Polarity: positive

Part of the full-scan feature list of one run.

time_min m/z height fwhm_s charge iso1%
3.37 190.045 3.8e1 3 - -
3.38 599.146 7.0e1 6 1 38
3.38 128.949 4.3e1 36 - -
3.38 524.720 2.8e1 3 - -
3.39 743.179 3.4e1 4 1 55
3.39 114.089 2.1e1 4 - -
3.40 551.911 7.9e1 4 - -
3.42 295.156 6.0e1 3 - -
3.42 128.945 3.3e1 8 - -
3.43 147.041 4.5e1 3 - -
3.43 186.954 3.1e1 11 - -
3.45 111.019 2.5e1 9 - -
3.46 141.953 3.3e1 8 - -
3.47 788.208 5.7e1 3 1 37
3.48 158.959 8.3e1 31 - -
3.49 158.955 8.3e1 6 - -
3.50 757.165 3.5e1 5 - -
3.50 186.950 2.8e1 5 - -
3.52 433.215 4.9e1 2 - -
3.52 128.949 3.6e1 13 - -
3.55 705.203 5.7e1 3 - -
3.55 595.290 3.3e1 3 - -
3.56 743.184 7.6e1 4 - -
3.56 457.104 6.5e1 5 1 33
3.57 127.071 6.5e1 4 - -
3.57 727.155 4.5e1 8 - -
3.57 458.113 2.1e1 4 - -
3.59 377.173 2.7e1 4 - -
3.59 147.042 1.7e1 3 - -
3.60 1183.253 4.4e1 3 1 49
3.61 1742.388 6.9e1 3 - -
3.62 603.123 7.6e1 3 - -
3.63 427.150 5.3e1 3 - -
3.63 611.120 2.0e1 6 - -
3.64 130.155 4.3e1 3 - -
3.64 239.126 2.5e1 3 - -
3.66 728.193 4.5e1 5 - -
3.67 449.098 8.0e1 4 - -
3.67 467.111 7.0e1 4 - -
3.68 444.208 3.4e1 4 - -
3.68 479.072 3.1e1 4 - -
3.68 580.114 1.7e1 5 - -
3.69 757.171 4.6e1 8 - -
3.70 147.042 5.8e1 3 - -
3.70 773.191 7.5e1 3 - -
3.70 130.963 4.4e1 13 - -
3.73 407.150 2.4e1 4 - -
3.75 128.946 3.7e1 8 - -
3.76 667.831 3.5e1 5 2 63
3.77 111.016 2.0e1 6 - -
3.79 607.588 7.8e1 4 2 113
3.79 585.318 4.5e1 4 - -
3.80 1797.342 2.8e1 4 - -
3.81 581.705 7.0e1 3 - -
3.81 681.068 5.2e1 4 - -
3.81 581.833 4.2e1 3 - -
3.81 318.026 2.4e1 7 - -
3.81 1200.231 2.2e1 3 - -
3.81 680.046 6.6e1 5 - -
3.81 461.096 4.1e1 4 - -
3.81 1774.401 3.2e1 3 - -
3.81 675.071 3.2e1 6 1 69
3.81 1765.383 2.1e1 3 - -
3.81 609.586 2.0e1 4 - -
3.82 338.536 3.4e1 7 - -
3.82 598.138 2.8e1 4 - -
3.83 177.049 3.0e1 5 - -
3.84 207.057 2.3e1 6 - -
3.86 609.085 4.7e1 4 - -
3.86 635.052 7.1e1 6 - -
3.86 564.118 6.9e1 3 - -
3.86 989.281 2.7e1 3 - -
3.86 350.170 1.9e1 4 - -
3.87 1199.184 5.5e1 3 - -
3.87 1183.234 5.0e1 4 - -
3.87 600.602 2.6e1 2 - -
3.88 600.093 5.5e1 4 1 44
3.88 341.134 4.1e1 3 - -
3.89 592.102 3.8e1 3 - -
3.89 1167.269 2.2e1 4 - -
3.90 328.029 2.5e1 3 - -
3.91 725.082 2.6e1 4 - -
3.92 1175.259 3.4e1 3 - -
3.92 479.134 2.2e1 3 - -
3.92 349.138 1.8e1 6 - -
3.92 524.153 3.3e1 3 - -
3.93 649.100 4.9e1 3 - -
3.93 627.145 4.9e1 3 - -
3.93 611.730 4.8e1 2 - -
3.94 667.080 5.1e1 5 - -
3.94 635.119 3.3e1 5 - -
3.94 754.053 3.0e1 3 - -
3.95 447.080 4.1e1 4 - -
3.95 625.143 2.2e1 3 - -
3.97 640.260 6.6e1 5 - -
3.97 177.047 3.3e1 4 - -
3.97 186.958 2.9e1 5 - -
3.97 179.062 2.1e1 4 - -
3.97 580.138 2.1e1 4 - -
3.98 158.959 7.1e1 12 - -
3.98 141.955 3.9e1 5 - -
3.99 130.964 3.9e1 14 - -
3.99 635.284 2.1e1 4 - -
4.00 128.950 4.1e1 10 - -
4.00 111.017 2.3e1 12 - -
4.02 207.132 4.7e1 3 - -
4.02 411.189 4.1e1 3 - -
4.02 765.340 2.9e1 2 - -
4.03 191.139 6.6e1 3 - -
4.03 158.956 7.7e1 4 1 12
4.04 561.024 4.1e1 3 - -
4.05 664.063 7.3e1 3 - -
4.06 593.102 3.5e1 2 - -
4.06 563.986 2.1e1 3 - -
4.07 565.703 8.1e1 4 - -
4.07 1152.288 4.6e1 4 - -
4.07 445.108 4.1e1 4 - -
4.08 1520.245 6.1e1 3 1 96
4.08 757.154 1.8e1 3 - -
4.09 1071.102 4.6e1 2 - -
4.09 1409.149 4.3e1 3 - -
4.09 342.781 1.7e1 3 - -
4.10 340.615 5.2e1 3 - -
4.10 435.005 2.2e1 3 - -
4.11 595.158 5.3e1 4 - -
4.11 640.261 4.1e1 4 - -
4.11 436.002 3.7e1 4 - -
4.11 186.953 1.8e1 7 - -
4.12 465.101 1.6e1 2 - -
4.13 151.034 7.2e1 2 - -
4.13 471.076 4.3e1 4 - -
4.14 111.016 2.5e1 2 - -
4.14 375.120 3.2e1 7 - -
4.14 141.954 2.5e1 6 - -
4.14 186.958 1.7e1 5 - -
4.15 691.636 6.1e1 3 - -
4.15 141.051 3.2e1 4 - -
4.15 642.265 2.7e1 4 - -
4.16 618.050 8.4e1 4 - -
4.16 664.060 5.0e1 4 - -
4.16 461.242 1.8e1 3 - -
4.16 529.096 1.7e1 6 - -
4.17 1693.417 7.5e1 3 1 100
4.17 1151.258 7.1e1 4 - -
4.17 619.062 5.5e1 4 - -
4.17 1153.263 3.1e1 2 - -
4.17 570.328 2.3e1 3 - -
4.18 588.124 3.5e1 5 - -
4.18 592.604 3.5e1 4 1 34
4.18 584.113 1.7e1 6 - -
4.19 645.287 2.3e1 4 - -
4.22 177.051 4.8e1 6 - -
4.22 130.962 4.1e1 8 - -
4.22 593.130 3.4e1 3 - -
4.24 634.216 8.0e1 3 - -
4.24 111.014 2.4e1 7 - -
4.25 141.955 3.5e1 5 - -
4.25 758.213 2.1e1 2 - -
4.26 168.060 3.2e1 3 - -
4.27 151.033 2.0e1 4 - -
4.28 648.558 1.7e1 3 - -
4.29 595.732 5.6e1 3 - -
4.29 529.028 3.9e1 3 - -
4.30 1211.276 6.7e1 3 - -
4.30 533.157 6.4e1 5 - -
4.30 1837.375 4.9e1 3 - -
4.30 1213.255 3.8e1 5 - -
4.30 634.108 2.6e1 4 - -
4.30 536.217 7.7e1 3 - -
4.30 552.301 6.3e1 3 - -
4.30 1062.488 1.8e1 2 - -
4.31 582.124 1.9e1 3 - -
4.33 577.134 4.9e1 4 - -
4.33 787.200 4.5e1 5 - -
4.34 593.127 5.2e1 4 - -
4.35 815.192 4.5e1 3 - -
4.35 186.955 3.2e1 4 - -
4.36 737.149 2.5e1 5 - -
4.37 239.124 8.0e1 3 - -
4.37 579.161 2.7e1 4 - -
4.37 111.017 2.7e1 10 - -
4.37 126.087 2.4e1 3 - -
4.38 141.956 3.9e1 5 - -
4.39 337.057 7.9e1 6 - -
4.39 811.103 7.1e1 2 - -
4.39 567.132 2.6e1 3 - -
4.40 756.173 8.1e1 3 - -
4.40 337.046 7.9e1 5 - -
4.40 779.167 7.5e1 4 - -
4.40 105.029 5.5e1 3 - -
4.40 1514.353 4.6e1 2 - -
4.40 1021.212 3.5e1 2 - -
4.40 1567.282 2.7e1 3 - -
4.41 1381.356 4.5e1 2 - -
4.41 345.143 3.0e1 3 - -
4.41 340.040 2.2e1 2 - -
4.41 143.108 2.2e1 3 - -
4.41 177.050 1.9e1 5 - -
4.42 1464.267 5.4e1 2 - -
4.42 623.108 5.2e1 5 - -
4.42 1413.342 4.0e1 2 - -
4.42 1305.257 3.1e1 3 - -
4.42 485.232 2.3e1 4 - -
4.43 819.173 8.4e1 3 - -
4.43 801.162 7.0e1 4 - -
4.43 785.176 5.3e1 4 - -
4.43 373.237 5.1e1 3 - -
4.43 1271.299 4.9e1 2 - -
4.43 1304.234 3.4e1 3 - -
4.44 841.105 6.2e1 3 - -
4.44 786.190 4.6e1 4 - -
4.44 663.111 3.8e1 5 - -
4.44 651.608 2.4e1 2 - -
4.44 421.060 2.0e1 3 - -
4.45 918.355 2.2e1 4 - -
4.46 804.749 2.5e1 4 - -
4.46 209.076 2.9e1 3 - -
4.47 339.071 3.8e1 5 - -
4.47 155.031 2.7e1 4 - -
4.50 536.213 6.4e1 5 - -
4.50 736.727 6.0e1 2 3 118
4.50 186.952 3.0e1 7 - -
4.51 157.999 1.8e1 11 - -
4.52 514.892 4.4e1 3 - -
4.52 374.220 6.3e1 3 - -
4.53 777.067 4.7e1 4 - -
4.53 173.124 2.0e1 5 - -
4.57 423.113 4.9e1 5 - -
4.57 772.005 4.4e1 4 - -
4.57 772.341 3.0e1 4 - -
4.58 128.949 4.6e1 18 - -
4.60 302.201 6.3e1 2 - -
4.61 141.955 2.9e1 10 - -
4.62 111.014 3.1e1 15 - -
4.63 363.133 5.7e1 3 - -
4.63 163.127 4.1e1 4 - -
4.63 223.131 3.7e1 3 - -
4.63 437.978 5.2e1 3 - -
4.63 767.132 1.6e1 3 - -
4.64 625.165 7.8e1 10 - -
4.64 233.076 6.6e1 4 - -
4.64 369.106 2.8e1 3 - -
4.66 137.055 5.6e1 4 - -
4.66 1058.406 2.3e1 2 - -
4.67 594.133 8.3e1 3 - -
4.68 610.175 2.8e1 5 - -
4.68 209.073 2.0e1 5 - -
4.69 545.182 5.7e1 2 - -
4.69 344.252 5.0e1 2 - -
4.69 621.192 4.5e1 4 - -
4.69 318.171 3.1e1 3 - -
4.70 313.134 4.7e1 4 - -
4.70 561.152 2.5e1 5 - -
4.71 626.163 2.6e1 6 - -
4.72 760.204 2.2e1 6 - -
4.73 423.122 2.7e1 3 - -
4.73 285.057 2.6e1 2 - -
4.74 448.080 3.0e1 4 - -
4.74 704.290 1.8e1 5 - -
4.75 831.218 8.3e1 3 - -
4.75 963.260 3.4e1 3 - -
4.77 344.249 7.5e1 2 - -
4.77 596.143 4.6e1 3 - -
4.77 128.949 4.1e1 9 - -
4.78 565.130 2.4e1 6 - -
4.80 128.948 5.2e1 23 - -
4.81 498.263 2.5e1 4 - -
4.82 207.061 6.7e1 5 - -
4.82 141.957 3.2e1 9 - -
4.82 463.099 1.8e1 3 - -
4.83 759.014 3.2e1 4 - -
4.84 147.040 6.9e1 3 - -
4.84 1137.515 1.8e1 4 - -
4.85 1625.325 6.4e1 4 - -
4.85 1655.329 4.5e1 2 - -
4.85 763.166 4.4e1 3 - -
4.85 815.169 4.1e1 3 - -
4.85 428.068 3.2e1 4 - -
4.86 1571.398 8.4e1 3 - -
4.86 799.173 3.8e1 5 - -
4.86 743.879 3.0e1 4 - -
4.87 1542.388 7.7e1 2 - -
4.87 1293.314 6.6e1 3 - -
4.87 800.173 4.4e1 5 - -
4.87 812.654 3.3e1 3 2 94
4.88 595.143 6.0e1 3 - -
4.88 1264.312 4.9e1 3 - -
4.88 798.144 4.2e1 4 - -
4.88 211.127 3.5e1 5 - -
4.88 1564.300 3.4e1 3 - -
4.88 1598.359 2.0e1 3 - -
4.89 794.162 7.5e1 3 - -
4.89 413.056 3.8e1 4 - -
4.89 809.140 3.6e1 6 - -
4.89 648.064 3.0e1 3 - -
4.89 339.066 2.3e1 4 - -
4.89 479.098 2.3e1 4 - -
4.89 649.068 2.2e1 4 - -
4.89 414.054 2.0e1 5 - -
4.90 946.287 1.8e1 3 - -
4.90 579.044 1.7e1 3 - -
4.91 625.151 5.7e1 4 - -
4.92 562.035 1.9e1 3 - -
4.93 463.109 5.4e1 4 - -
4.93 186.951 2.9e1 6 - -
4.95 321.056 4.7e1 3 - -
4.95 433.066 3.8e1 3 - -
4.95 790.134 2.3e1 3 - -
4.96 717.184 8.2e1 3 - -
4.96 712.227 7.8e1 2 - -
4.96 581.141 5.3e1 3 - -
4.98 182.185 7.8e1 3 - -
4.98 325.097 2.5e1 3 - -
4.98 356.109 1.9e1 4 - -
4.99 112.011 1.9e1 6 - -
5.01 596.157 3.6e1 4 - -
5.01 831.218 3.5e1 3 - -
5.02 141.955 3.7e1 43 - -
5.03 565.137 3.1e1 8 - -
5.03 209.144 2.7e1 4 - -
5.04 734.114 3.5e1 4 - -
5.05 738.097 4.9e1 4 - -
5.05 701.170 4.5e1 6 - -
5.05 561.144 3.3e1 4 - -
5.07 589.173 5.0e1 3 - -
5.07 559.155 3.1e1 3 - -
5.08 689.193 4.1e1 2 - -
5.12 463.142 4.9e1 3 - -
5.12 145.047 2.2e1 3 - -
5.13 838.374 4.2e1 3 3 119
5.15 113.961 5.4e1 44 - -
5.15 875.220 2.1e1 3 - -
5.16 519.221 3.9e1 3 - -
5.17 393.196 5.7e1 4 - -
5.17 186.951 3.6e1 5 - -
5.18 655.170 6.8e1 6 - -
5.18 609.199 2.0e1 4 - -
5.19 378.233 2.5e1 5 - -
5.20 601.162 5.4e1 3 - -
5.20 315.224 3.1e1 3 - -
5.21 433.107 6.7e1 4 - -
5.23 209.147 7.8e1 3 - -
5.23 393.179 5.4e1 3 - -
5.23 509.126 4.1e1 3 - -
5.24 401.150 6.3e1 5 - -
5.24 451.996 2.8e1 3 - -
5.26 550.229 4.4e1 5 - -
5.26 893.159 2.3e1 3 - -
5.27 858.164 5.2e1 3 - -
5.29 1352.293 5.8e1 3 - -
5.29 592.039 7.4e1 5 - -
5.29 1241.354 5.6e1 3 1 70
5.29 731.245 3.6e1 3 - -
5.29 1499.332 3.1e1 3 - -
5.29 898.104 2.7e1 4 - -
5.30 1531.279 7.0e1 2 1 70
5.30 1007.218 6.7e1 3 - -
5.30 766.273 3.3e1 4 - -
5.30 1500.312 1.9e1 3 - -
5.31 588.066 8.4e1 5 - -
5.31 522.237 7.8e1 6 - -
5.31 525.119 4.8e1 5 - -
5.31 633.076 3.0e1 3 - -
5.31 1000.226 2.2e1 4 - -
5.32 757.174 7.1e1 4 - -
5.32 469.027 3.2e1 8 - -
5.34 639.131 1.9e1 3 - -
5.35 801.197 4.0e1 7 - -
5.35 209.149 3.8e1 2 - -
5.35 141.953 2.9e1 6 - -
5.36 133.098 7.7e1 2 - -
5.36 137.091 3.3e1 3 - -
5.36 801.207 3.2e1 8 - -
5.36 713.185 2.4e1 4 - -
5.37 284.061 2.4e1 3 - -
5.40 520.216 7.2e1 8 1 34
5.40 186.950 3.7e1 6 - -
5.40 479.103 2.9e1 5 - -
5.44 130.963 5.4e1 39 - -
5.45 775.184 5.4e1 4 - -
5.45 741.198 3.4e1 5 - -
5.46 111.015 4.6e1 44 - -
5.47 771.220 5.5e1 2 - -
5.48 681.164 2.3e1 4 - -
5.49 128.948 5.7e1 14 - -
5.49 509.135 3.6e1 3 - -
5.50 392.241 3.7e1 3 - -
5.53 771.190 7.0e1 2 - -
5.53 775.173 6.0e1 3 - -
5.53 963.258 4.6e1 5 - -
5.53 790.158 3.0e1 5 - -
5.53 772.214 2.6e1 5 - -
5.53 683.175 1.8e1 3 - -
5.54 514.139 5.1e1 3 - -
5.54 1455.400 3.5e1 3 - -
5.54 757.215 2.8e1 4 - -
5.54 177.051 2.8e1 5 - -
5.55 718.169 2.9e1 3 - -
5.56 111.980 2.0e1 25 - -
5.57 715.162 7.7e1 5 - -
